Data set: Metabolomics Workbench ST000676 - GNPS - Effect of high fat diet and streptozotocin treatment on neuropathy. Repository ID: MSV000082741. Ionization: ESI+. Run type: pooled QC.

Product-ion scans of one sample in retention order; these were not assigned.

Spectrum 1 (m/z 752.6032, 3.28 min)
# Strong
408.3099	250.1774	221.1720
# Weak
752.6113	735.5271	735.4468	734.4588	692.5386	692.5085	692.4883	692.4506	690.5269	689.5109	632.4907	534.4426	468.2444	408.3449	391.2821	367.2825	367.2320	362.3082	362.2928	334.2967	294.1603	266.1702	248.1591	220.1647	164.1053

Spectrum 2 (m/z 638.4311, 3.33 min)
# Strong
638.4271	582.2805
# Weak
636.2833	621.3244	581.2766	526.2256	526.1818	525.2199	393.0869	354.1915	353.1850	337.0329	297.1245	241.0717	165.0310	59.0634

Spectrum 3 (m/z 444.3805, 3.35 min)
# Strong
444.3815	59.0627
# Weak
427.3712	427.3273	409.4001	386.2514	384.2672	384.2477	324.2275	323.2262	310.2326	310.2108	309.2128

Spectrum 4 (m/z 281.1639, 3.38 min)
# Strong
281.1647	151.0269	150.0264	149.0226
# Weak
207.0918	206.0885	205.0802	127.0947	127.0826	123.0350	122.0299	121.0285	93.0332	57.0726

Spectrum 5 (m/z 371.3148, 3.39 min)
# Strong
259.1959	147.0623	129.0536	88.1129	59.0631
# Weak
356.2198	354.3472	353.2596	330.2629	330.2424	293.0174	241.1768	111.0523	111.0430	101.0623	71.0845

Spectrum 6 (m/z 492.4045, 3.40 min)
# Strong
102.1281
# Weak
475.3354	475.3105	475.2813	475.1859	457.3283	448.3582	397.0945	391.2909	369.0117	363.2032	363.1766	301.1305	279.1668	163.0149	149.0282	149.0188	124.9997	109.0993	101.1230	100.1128	60.0817

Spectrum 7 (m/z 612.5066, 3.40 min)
# Strong
612.5122
# Weak
595.4766	595.3813	589.2592	577.5019	571.2685	507.4087	505.0840	487.0619	457.0235	428.9944	357.3395	355.0764	334.3320	329.2530	327.2124	317.2955	301.1525	222.1317	221.1434	177.1114	133.0837	89.0633

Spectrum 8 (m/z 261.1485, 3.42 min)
# Strong
261.1508	158.9945	98.9760
# Weak
200.0596	160.0296	159.9992	159.0339	141.0086	139.9989	99.9793

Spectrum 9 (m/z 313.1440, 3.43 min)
# Strong
313.1471	205.0869	149.0218	91.0540
# Weak
296.1479	239.0645	212.1323	212.0991	183.0984	170.0817	165.1298	165.0799	133.0989	123.0440	122.0651	121.0288	93.0321	65.0422	59.0623

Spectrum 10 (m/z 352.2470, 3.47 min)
# Strong
74.0985
# Weak
335.3163	318.2784	310.1857	269.1636	197.1275	169.9012	149.0189	131.0840	84.0870	59.0635

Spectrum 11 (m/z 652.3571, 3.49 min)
# Strong
652.3531
# Weak
592.2513	507.1210	309.2753	261.1089	88.1122

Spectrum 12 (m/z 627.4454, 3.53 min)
# Strong
627.4438
# Weak
567.2729	567.1738	565.8250	421.1255	413.2747	413.2535	349.2886	317.1117	301.1403	237.1001	237.0849	221.0883	97.0753	59.0622
